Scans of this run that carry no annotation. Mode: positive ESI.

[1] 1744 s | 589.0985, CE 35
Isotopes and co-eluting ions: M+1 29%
411.163 12
421.155 7
436.435 4
437.155 35
463.130 13
571.056 100

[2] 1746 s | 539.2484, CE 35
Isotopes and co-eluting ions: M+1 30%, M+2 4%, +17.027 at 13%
189.155 43
197.133 64
207.185 100
208.255 9
273.174 44
291.136 34
455.215 75
456.164 10
481.237 10
521.158 13

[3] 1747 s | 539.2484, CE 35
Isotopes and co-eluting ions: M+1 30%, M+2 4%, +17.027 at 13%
189.140 35
190.079 25
197.139 65
198.179 31
207.174 100
208.185 77
273.178 48
292.279 29
455.225 51
456.248 87

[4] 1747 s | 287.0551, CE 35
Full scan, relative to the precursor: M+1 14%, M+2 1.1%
135.090 14
153.103 100
154.036 7
161.044 14
203.017 7
231.257 8
241.107 20
245.027 21
259.105 10
269.156 33

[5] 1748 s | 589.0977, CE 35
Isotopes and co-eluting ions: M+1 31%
411.200 14
421.140 8
436.516 5
437.197 42
453.200 2
462.159 2
463.189 15
571.095 100

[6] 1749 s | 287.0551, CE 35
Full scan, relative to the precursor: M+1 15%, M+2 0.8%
137.107 8
153.080 100
161.158 20
241.166 22
245.100 20
259.125 9
267.327 21
268.233 18
269.111 66
270.205 9

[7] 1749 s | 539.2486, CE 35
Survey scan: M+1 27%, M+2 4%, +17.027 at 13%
179.222 12
189.211 36
197.117 60
207.258 100
273.213 43
291.111 31
437.345 9
455.276 84
481.253 11
521.214 21

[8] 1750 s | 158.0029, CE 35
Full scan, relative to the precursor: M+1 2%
106.986 25
117.028 100

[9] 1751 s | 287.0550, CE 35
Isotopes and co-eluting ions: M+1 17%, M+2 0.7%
153.125 100
154.180 10
161.102 13
227.062 8
241.187 19
245.081 19
246.151 12
268.094 12
269.174 55
270.237 9

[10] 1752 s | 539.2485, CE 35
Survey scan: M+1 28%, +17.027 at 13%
179.187 9
189.207 34
197.209 58
207.237 100
255.157 10
273.221 37
291.192 32
455.261 76
481.169 16
521.059 10

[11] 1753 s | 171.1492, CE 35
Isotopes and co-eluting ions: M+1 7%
97.097 8
101.087 11
109.119 8
111.092 12
125.140 14
130.064 85
143.171 19
153.041 100
154.105 13
161.973 8

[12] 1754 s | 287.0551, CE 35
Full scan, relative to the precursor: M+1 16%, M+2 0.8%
153.061 100
241.144 24
242.231 12
245.124 21
255.125 9
259.170 12
267.097 12
268.066 18
269.086 58
270.244 10

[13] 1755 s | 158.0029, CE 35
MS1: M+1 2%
107.113 26
117.029 100

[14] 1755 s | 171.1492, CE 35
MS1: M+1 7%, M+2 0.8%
72.088 100
111.086 9
125.072 10
127.141 2
130.121 37
143.111 17
154.046 3

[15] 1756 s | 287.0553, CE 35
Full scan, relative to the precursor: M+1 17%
135.159 4
153.058 28
161.064 5
241.113 7
245.003 9
245.994 5
268.221 9
269.118 21
270.237 4
287.051 100

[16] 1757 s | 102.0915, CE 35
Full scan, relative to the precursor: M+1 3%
60.181 33
74.273 5
81.620 100
85.006 2
90.359 31

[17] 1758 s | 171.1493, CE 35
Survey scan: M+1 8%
89.122 100
130.004 6
150.046 4
153.122 6

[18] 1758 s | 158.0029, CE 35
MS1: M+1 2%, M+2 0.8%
107.052 24
117.046 100

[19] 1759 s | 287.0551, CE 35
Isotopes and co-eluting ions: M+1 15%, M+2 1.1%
135.165 12
137.136 12
153.106 100
161.170 18
219.136 11
241.110 18
245.079 19
246.027 8
268.186 10
269.219 46

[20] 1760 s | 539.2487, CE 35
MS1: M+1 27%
179.208 15
189.225 35
197.222 39
207.246 100
255.313 5
273.242 56
291.181 43
455.171 32
503.079 5
520.964 8

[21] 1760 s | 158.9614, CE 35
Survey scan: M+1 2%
97.035 100
101.080 3
107.095 2
115.002 20
117.000 6
118.057 10
129.031 6

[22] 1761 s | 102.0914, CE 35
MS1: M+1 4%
60.135 35
74.226 6
81.563 100
85.191 3
90.380 36

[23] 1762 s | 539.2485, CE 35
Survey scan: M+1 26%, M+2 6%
179.229 15
181.189 4
189.126 29
197.208 40
207.193 100
255.114 5
273.168 49
291.193 36
455.297 29
520.867 8

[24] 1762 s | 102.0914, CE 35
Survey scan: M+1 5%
60.169 36
74.241 5
81.568 100
89.859 5
90.470 27

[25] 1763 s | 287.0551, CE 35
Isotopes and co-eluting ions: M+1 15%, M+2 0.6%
153.165 100
201.000 11
227.157 11
241.259 15
242.297 16
245.175 12
246.006 11
255.155 18
268.105 22
269.130 62

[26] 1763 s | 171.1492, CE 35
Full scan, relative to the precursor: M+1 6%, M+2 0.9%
89.116 100
130.151 4
153.076 6

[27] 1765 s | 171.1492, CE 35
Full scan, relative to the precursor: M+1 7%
57.069 19
85.038 11
109.093 19
111.105 24
125.139 19
127.090 15
130.037 100
135.152 18
143.065 48
162.008 25

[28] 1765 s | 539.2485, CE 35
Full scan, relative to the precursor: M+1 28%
179.201 17
189.188 35
197.186 33
207.222 100
273.244 54
291.121 38
455.297 21
507.595 3
511.424 4
521.369 8

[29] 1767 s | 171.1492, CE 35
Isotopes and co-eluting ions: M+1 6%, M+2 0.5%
95.050 16
111.102 40
129.140 64
130.063 100
135.110 35
141.139 15
143.028 42
150.179 35
156.090 17
161.851 25

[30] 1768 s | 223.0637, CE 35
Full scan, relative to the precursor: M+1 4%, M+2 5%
205.126 2
207.093 100
208.971 10

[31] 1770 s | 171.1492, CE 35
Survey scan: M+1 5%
89.104 100
130.114 5
143.124 3
153.149 6

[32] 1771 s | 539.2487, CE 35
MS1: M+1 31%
179.151 18
189.157 47
197.092 81
207.229 100
231.088 8
255.292 8
273.201 76
291.157 43
455.214 73
520.948 9

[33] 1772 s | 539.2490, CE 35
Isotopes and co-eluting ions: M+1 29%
179.136 15
189.165 40
197.190 89
207.162 100
273.158 65
291.127 59
455.187 62
456.250 14
520.682 9
521.307 9

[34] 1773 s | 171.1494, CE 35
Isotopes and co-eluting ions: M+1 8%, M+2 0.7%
72.099 100
93.031 4
109.030 4
111.138 9
125.011 4
130.135 29
141.171 3
143.163 18
150.106 8
153.159 44

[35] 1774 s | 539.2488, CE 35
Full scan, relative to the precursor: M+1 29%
179.184 15
189.234 40
197.156 100
207.192 96
255.191 9
273.173 58
291.106 62
455.171 60
456.245 9
521.137 15

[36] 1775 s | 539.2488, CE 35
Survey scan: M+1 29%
189.221 43
197.110 99
198.116 41
207.175 100
208.220 55
273.187 59
274.188 59
291.227 37
292.162 34
456.165 67

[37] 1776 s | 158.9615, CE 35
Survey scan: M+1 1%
97.000 100
101.072 3
114.984 19
116.990 5
117.987 9
129.012 9

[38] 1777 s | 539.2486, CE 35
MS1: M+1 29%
179.197 18
189.149 39
197.121 90
207.178 100
255.213 10
273.152 62
291.168 53
455.208 65
456.242 12
521.117 18

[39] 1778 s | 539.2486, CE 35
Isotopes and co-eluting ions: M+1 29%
189.091 39
197.095 90
198.234 51
207.173 100
208.158 50
273.158 50
274.154 51
292.273 30
455.282 32
456.195 73

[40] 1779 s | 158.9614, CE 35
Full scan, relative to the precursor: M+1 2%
97.009 100
100.921 3
115.050 19
117.002 6
118.049 9
129.072 8
138.139 2

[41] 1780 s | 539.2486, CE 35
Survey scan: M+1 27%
179.166 16
189.223 38
197.228 100
207.144 96
231.087 9
273.151 64
291.143 67
455.170 62
456.348 12
521.137 24

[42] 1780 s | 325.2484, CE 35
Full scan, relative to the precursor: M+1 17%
237.166 4
247.287 2
255.292 14
262.239 4
272.236 31
273.268 26
290.208 100
291.213 7
307.251 25
308.225 30

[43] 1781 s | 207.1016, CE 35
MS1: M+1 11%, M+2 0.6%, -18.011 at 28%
113.103 2
133.154 13
145.170 10
151.170 25
161.199 18
163.180 4
171.154 9
179.156 4
189.113 100
191.121 7

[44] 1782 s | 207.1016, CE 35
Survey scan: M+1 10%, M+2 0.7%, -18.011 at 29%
89.042 4
113.058 3
133.112 8
145.153 6
151.147 14
161.122 16
171.160 10
179.096 3
189.097 100
191.082 3

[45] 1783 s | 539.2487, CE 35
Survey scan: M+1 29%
179.131 10
197.102 93
207.172 100
255.106 12
273.114 77
291.216 53
445.002 18
455.256 62
495.144 12
521.238 21

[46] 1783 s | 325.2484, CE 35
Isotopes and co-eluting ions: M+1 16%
237.278 4
255.181 14
262.286 2
272.262 33
273.270 26
290.182 100
291.223 8
307.207 24
308.133 34

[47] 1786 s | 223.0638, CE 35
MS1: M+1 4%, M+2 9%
207.039 100
209.128 11

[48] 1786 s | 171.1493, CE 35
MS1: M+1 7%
89.117 100
129.065 3
130.087 5
143.114 21
153.202 15

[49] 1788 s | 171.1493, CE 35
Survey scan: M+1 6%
111.127 6
127.124 4
128.167 7
129.165 15
129.990 26
135.112 6
140.995 5
143.182 100
153.115 86
154.089 5

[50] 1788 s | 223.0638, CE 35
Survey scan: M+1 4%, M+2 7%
207.055 100
209.014 9

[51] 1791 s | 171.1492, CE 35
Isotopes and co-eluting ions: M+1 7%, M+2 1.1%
72.099 100
111.090 6
113.060 3
115.029 3
126.947 3
127.971 4
129.053 6
130.061 29
143.005 41
156.951 2

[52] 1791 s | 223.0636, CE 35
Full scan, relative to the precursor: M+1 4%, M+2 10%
207.083 100
208.987 10

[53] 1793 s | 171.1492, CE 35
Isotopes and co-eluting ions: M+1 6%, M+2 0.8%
77.110 3
83.116 3
127.088 5
130.137 46
135.151 15
143.112 53
148.138 4
149.921 20
153.143 100
156.110 8

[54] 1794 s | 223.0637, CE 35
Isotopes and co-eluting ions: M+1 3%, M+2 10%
207.057 100
208.985 8

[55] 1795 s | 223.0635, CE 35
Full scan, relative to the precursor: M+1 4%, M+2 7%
207.058 100
209.095 11

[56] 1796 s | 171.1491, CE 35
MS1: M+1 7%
89.118 100
129.151 4
130.132 5
143.159 3
153.121 7

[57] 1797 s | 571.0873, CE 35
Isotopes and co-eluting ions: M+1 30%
287.198 3
393.072 26
394.165 6
419.078 100
420.116 23
421.058 5
435.088 5
445.064 5
529.115 4
553.182 3

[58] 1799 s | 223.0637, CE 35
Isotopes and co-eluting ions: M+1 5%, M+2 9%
207.095 100
209.069 9

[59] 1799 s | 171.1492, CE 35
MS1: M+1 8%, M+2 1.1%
89.118 100
130.113 4
143.143 12
153.197 10

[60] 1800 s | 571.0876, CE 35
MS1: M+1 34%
287.057 2
393.102 27
394.122 6
419.093 100
420.093 21
421.150 4
435.093 5
529.133 4
543.165 2

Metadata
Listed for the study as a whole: Physcomitrium patens, blank sample
Mass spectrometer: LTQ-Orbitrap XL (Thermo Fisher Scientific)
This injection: organism: Physcomitrium patens; strain: Gransden; tissue: gametophore; treatment: control
Project: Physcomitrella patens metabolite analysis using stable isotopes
